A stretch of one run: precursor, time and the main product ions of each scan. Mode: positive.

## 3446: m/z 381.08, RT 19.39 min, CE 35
195.2393 20
201.1250 8
203.8852 9
219.0381 26
236.0524 6
249.1427 24
255.2627 24
273.1119 23
290.2044 79
291.1620 68
292.2318 9
320.2264 5
351.0369 9
363.2391 100

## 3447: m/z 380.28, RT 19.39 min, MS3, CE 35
194.0110 8
195.0793 63
222.2180 5
237.2191 10
238.2628 5
256.1187 17
289.2387 5
290.2750 14
291.3337 6
292.2617 6
306.2723 100
320.1744 22
332.6208 7
344.2785 23
350.2334 9
353.2980 44
362.1753 32
363.3725 22

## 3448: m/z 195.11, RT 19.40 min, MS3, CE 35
98.0290 11
125.0454 15
167.0313 100

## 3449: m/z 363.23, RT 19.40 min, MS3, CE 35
129.0721 100
234.9428 11
345.2905 13

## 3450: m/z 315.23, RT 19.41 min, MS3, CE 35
187.0972 30
226.0828 70
279.1420 8
297.2194 100
298.2500 14

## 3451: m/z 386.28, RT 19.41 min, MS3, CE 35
129.1158 9
187.1622 100
200.1038 18

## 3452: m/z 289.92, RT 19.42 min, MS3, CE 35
86.5389 18
100.9432 27
117.0630 34
163.0957 50
178.9499 21
211.9845 41
229.0160 45
241.6642 14
244.1729 70
254.7166 31
260.2733 64
272.0734 100
284.2740 42

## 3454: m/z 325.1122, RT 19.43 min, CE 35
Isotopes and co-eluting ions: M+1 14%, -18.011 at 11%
127.0104 6
135.0455 4
144.9402 10
162.8158 19
216.8435 5
229.0013 6
241.0135 5
246.9474 5
252.9660 8
258.2827 6
258.9261 13
268.1421 77
269.2580 19
270.9462 29
288.9680 100
307.0367 29

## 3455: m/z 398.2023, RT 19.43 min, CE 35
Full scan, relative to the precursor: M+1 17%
194.0750 10
195.1151 61
380.3167 100
381.2729 73

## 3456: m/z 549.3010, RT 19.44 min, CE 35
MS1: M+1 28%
187.0416 6
226.2179 7
235.0139 8
279.2081 4
315.2217 39
345.2953 5
363.2188 100
460.2781 8
489.2224 5
504.1767 5
513.1915 5
530.5967 14
531.5285 20
537.1484 5
537.7514 5
539.3876 7

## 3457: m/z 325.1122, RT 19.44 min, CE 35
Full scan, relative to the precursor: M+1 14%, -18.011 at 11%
127.0721 5
162.8164 10
163.8704 10
215.0134 7
235.9646 6
241.9440 7
259.1362 5
259.9384 7
268.2587 22
269.1988 100
270.1982 15
272.2593 26
289.3414 24
290.0385 77
291.1586 5
308.0933 35

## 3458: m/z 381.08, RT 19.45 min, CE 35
159.1225 7
194.7894 11
200.9111 26
219.0842 29
249.0248 18
257.2922 7
262.3175 5
268.7830 7
281.2631 5
291.2602 31
297.2290 9
298.9894 7
305.3304 6
306.1203 24
307.0039 19
311.8542 6
320.1070 6
320.8956 8
327.2828 17
332.2891 10
335.1805 12
338.8203 22
345.2306 32
362.8722 100
367.1518 11
371.7362 5
372.4482 19
374.8952 25

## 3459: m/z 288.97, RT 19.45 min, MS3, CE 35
84.9266 6
116.7849 5
127.1994 33
129.0238 12
134.8437 10
136.9490 6
143.7673 7
154.9960 29
167.0880 6
178.9738 10
181.2111 16
184.4342 5
198.9178 12
200.9747 9
210.8061 4
229.1562 26
235.0502 8
252.9036 35
271.0486 100

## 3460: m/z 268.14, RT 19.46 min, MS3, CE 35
212.1838 100
252.4874 6

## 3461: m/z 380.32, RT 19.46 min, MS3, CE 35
167.1660 9
194.1878 10
195.1279 77
222.1606 5
237.1409 12
256.2404 18
276.3373 5
289.1637 6
290.3056 7
292.2528 9
306.2878 100
317.3217 6
320.3124 29
321.3546 5
332.3011 10
333.2492 5
335.2650 5
344.2672 20
345.3615 6
350.2833 8
353.2728 66
362.3411 40
363.3955 19

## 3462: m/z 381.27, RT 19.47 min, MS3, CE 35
194.0418 17
195.0934 54
237.2333 8
238.2451 23
256.2333 29
274.2199 10
277.3347 8
289.1694 13
291.2818 14
319.1797 10
335.2157 7
345.2732 24
353.3487 100
354.3196 4
363.2675 49

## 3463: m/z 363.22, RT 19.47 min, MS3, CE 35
128.9864 100
235.0355 6

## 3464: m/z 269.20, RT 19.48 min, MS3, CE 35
120.8785 10
212.0653 47
213.1486 100
237.2334 8
253.2432 44

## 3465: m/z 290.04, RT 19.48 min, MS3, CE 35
186.9167 73
218.1650 54
222.9938 41
262.2037 100

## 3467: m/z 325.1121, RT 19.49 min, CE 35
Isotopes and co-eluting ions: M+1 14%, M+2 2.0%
126.9260 8
144.8805 12
162.8684 17
216.9116 5
229.0057 10
252.8694 9
258.2741 10
258.9893 19
268.1543 33
269.2717 14
271.0417 18
288.2642 10
288.9160 100
307.0104 29

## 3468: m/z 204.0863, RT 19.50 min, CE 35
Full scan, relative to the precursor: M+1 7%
83.9952 6
95.9888 12
113.9067 52
125.9290 40
127.0050 9
137.9598 20
143.9360 48
144.9811 13
149.9282 7
155.9449 18
161.9863 5
167.9841 100
186.0654 56
186.9946 8

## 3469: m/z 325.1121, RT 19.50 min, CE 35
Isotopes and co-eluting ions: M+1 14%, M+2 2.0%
163.0279 6
163.9898 5
195.1922 5
253.9837 5
259.2468 11
260.2077 5
268.1030 29
269.1658 100
270.0700 11
272.0090 15
273.0726 4
289.9796 56
308.1802 25
317.3168 6

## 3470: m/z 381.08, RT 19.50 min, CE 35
200.8733 30
218.9590 19
236.1379 10
250.1810 5
251.0309 5
254.2303 5
289.3392 14
290.7991 76
297.2562 6
298.1503 6
306.3642 13
308.2164 6
311.0325 7
326.9731 6
332.2034 5
339.3141 15
345.1403 13
352.1902 7
362.1384 6
363.1493 100
372.3308 31
373.4164 13

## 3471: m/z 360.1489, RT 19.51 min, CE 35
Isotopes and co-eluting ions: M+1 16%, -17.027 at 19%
188.9208 5
191.1169 11
242.0540 14
270.7546 15
282.7791 4
289.0716 9
290.0115 9
307.9704 6
316.1099 5
320.2014 5
324.9884 25
326.0022 100
332.9639 7
337.7961 4
343.1200 96
344.0266 61
349.6673 7
351.9361 20
354.7654 13

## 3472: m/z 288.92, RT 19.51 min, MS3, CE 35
103.2211 30
138.9361 24
144.8761 84
161.5691 24
199.1409 28
210.7455 48
223.1086 35
241.2443 32
243.0291 61
245.0642 14
253.2380 95
268.3459 21
271.0068 100

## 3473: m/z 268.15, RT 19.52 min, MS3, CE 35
212.1220 100
252.2027 8

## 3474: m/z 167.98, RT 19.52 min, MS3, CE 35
97.8733 4
108.0050 14
109.9480 96
122.1802 5
126.0234 100
126.9815 12
137.9743 38
140.1262 16
150.0363 61

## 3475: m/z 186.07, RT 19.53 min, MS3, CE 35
126.0321 52
143.9953 6
155.9489 26
167.9684 100

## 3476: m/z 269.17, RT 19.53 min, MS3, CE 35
213.1422 100

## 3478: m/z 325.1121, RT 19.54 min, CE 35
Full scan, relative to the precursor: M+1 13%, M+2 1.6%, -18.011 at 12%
126.9967 6
144.9186 7
216.9736 5
228.9115 6
240.8943 7
253.0765 6
258.8054 16
268.1791 44
269.2255 21
271.0347 25
288.8538 100
307.0668 24

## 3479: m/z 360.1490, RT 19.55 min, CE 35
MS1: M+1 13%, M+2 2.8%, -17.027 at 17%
162.8532 4
179.9279 4
288.8490 17
306.9531 9
325.0611 100
342.1764 30
342.9054 89

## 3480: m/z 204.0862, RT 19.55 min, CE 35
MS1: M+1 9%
83.9324 5
84.9953 4
95.9324 15
113.9781 59
125.9393 40
126.8905 8
137.9911 27
143.9072 63
144.8841 15
150.0338 6
156.0633 24
162.0667 5
167.9824 100
185.9842 69
187.0925 8

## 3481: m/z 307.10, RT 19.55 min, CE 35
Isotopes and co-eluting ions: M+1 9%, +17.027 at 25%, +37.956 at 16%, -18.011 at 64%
145.0581 9
162.9599 6
181.1366 5
216.8914 4
229.0414 6
240.9413 6
242.9448 9
253.1498 9
260.9873 15
271.1091 24
277.1688 4
279.0333 6
288.9844 100

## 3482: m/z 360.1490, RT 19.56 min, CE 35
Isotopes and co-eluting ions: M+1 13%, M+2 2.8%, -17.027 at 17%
173.0405 6
191.1043 8
242.1219 16
271.0610 4
289.9492 6
325.1304 18
326.0152 43
339.0612 5
343.1728 100
344.0683 27
349.0872 5

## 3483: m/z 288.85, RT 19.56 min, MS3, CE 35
96.8978 4
116.9713 6
126.9522 7
160.8573 5
206.7521 14
211.1939 14
223.0624 4
225.3141 6
229.1232 15
243.0100 24
247.7771 7
253.1398 22
259.1444 19
271.1393 100

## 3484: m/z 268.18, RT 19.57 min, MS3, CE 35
212.1268 100
252.1127 10

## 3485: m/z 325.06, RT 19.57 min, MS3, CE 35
109.0519 7
163.0151 7
259.0137 7
288.8846 100

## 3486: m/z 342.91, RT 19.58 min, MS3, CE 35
96.3352 55
265.0770 32
278.1497 52
296.2144 27
324.3005 100
325.0876 89

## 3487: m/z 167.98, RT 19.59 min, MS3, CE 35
110.0056 58
122.0531 7
124.0050 6
125.9819 100
127.1107 8
137.9916 23
140.0511 6
149.9456 44

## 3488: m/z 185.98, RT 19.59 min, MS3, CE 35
97.7707 7
126.0077 70
144.0485 8
149.8826 6
155.9771 29
167.9780 100

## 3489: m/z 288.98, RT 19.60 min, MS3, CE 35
98.9555 17
167.1638 11
172.8754 15
179.2827 45
183.0834 100
198.8594 11
211.2122 25
219.2339 39
226.1160 21
229.1166 39
243.5032 87
247.3459 25
253.3718 88
259.2747 81
261.2067 45
271.1049 60

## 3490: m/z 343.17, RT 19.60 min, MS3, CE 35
129.9428 27
145.6606 6
170.9944 16
172.9580 100
227.1288 7
238.2136 11
239.1819 6
241.7064 16
242.3688 7
281.1907 11
282.2075 19
287.1324 5
295.1213 8
298.2033 10
300.4139 7
315.4224 8
325.2651 89
326.8260 17

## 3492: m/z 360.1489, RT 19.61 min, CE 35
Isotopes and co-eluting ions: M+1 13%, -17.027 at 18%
198.0161 4
258.8929 5
288.9240 15
306.6901 9
324.3030 23
324.9809 100
342.3057 22
342.9338 78

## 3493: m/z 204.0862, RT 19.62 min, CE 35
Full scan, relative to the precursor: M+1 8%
83.8889 4
95.9753 10
113.9075 53
126.0309 36
127.0306 6
137.9689 19
143.9798 46
144.9563 14
150.0818 7
155.9946 20
168.0059 100
186.0780 49
187.0142 6

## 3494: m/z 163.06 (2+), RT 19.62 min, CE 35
84.9238 5
96.9433 8
102.8211 9
114.9448 8
116.8919 77
126.8559 16
134.8499 26
144.8378 100

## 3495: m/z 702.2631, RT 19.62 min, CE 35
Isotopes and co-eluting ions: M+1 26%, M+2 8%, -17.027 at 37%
320.8262 39
326.1429 42
524.4807 28
570.5268 60
593.3190 74
684.5223 100

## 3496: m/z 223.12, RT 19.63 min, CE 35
96.9392 6
159.0486 7
162.9809 16
168.9652 5
176.9734 57
186.9420 33
195.1423 6
204.9443 100
207.0294 9

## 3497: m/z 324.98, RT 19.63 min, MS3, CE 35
162.8046 100
247.1404 44
253.0985 55
271.3728 80

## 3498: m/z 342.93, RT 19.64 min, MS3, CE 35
270.8217 16
325.0677 100

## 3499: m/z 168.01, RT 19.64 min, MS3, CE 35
108.1339 8
108.9256 6
109.9643 100
121.8803 10
125.9556 87
127.0681 19
137.8893 23
149.9465 55

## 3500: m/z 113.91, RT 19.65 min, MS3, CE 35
95.9395 100

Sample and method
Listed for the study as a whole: food metagenome, blank sample
MS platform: LTQ-FT (Thermo Fisher Scientific)
Sample: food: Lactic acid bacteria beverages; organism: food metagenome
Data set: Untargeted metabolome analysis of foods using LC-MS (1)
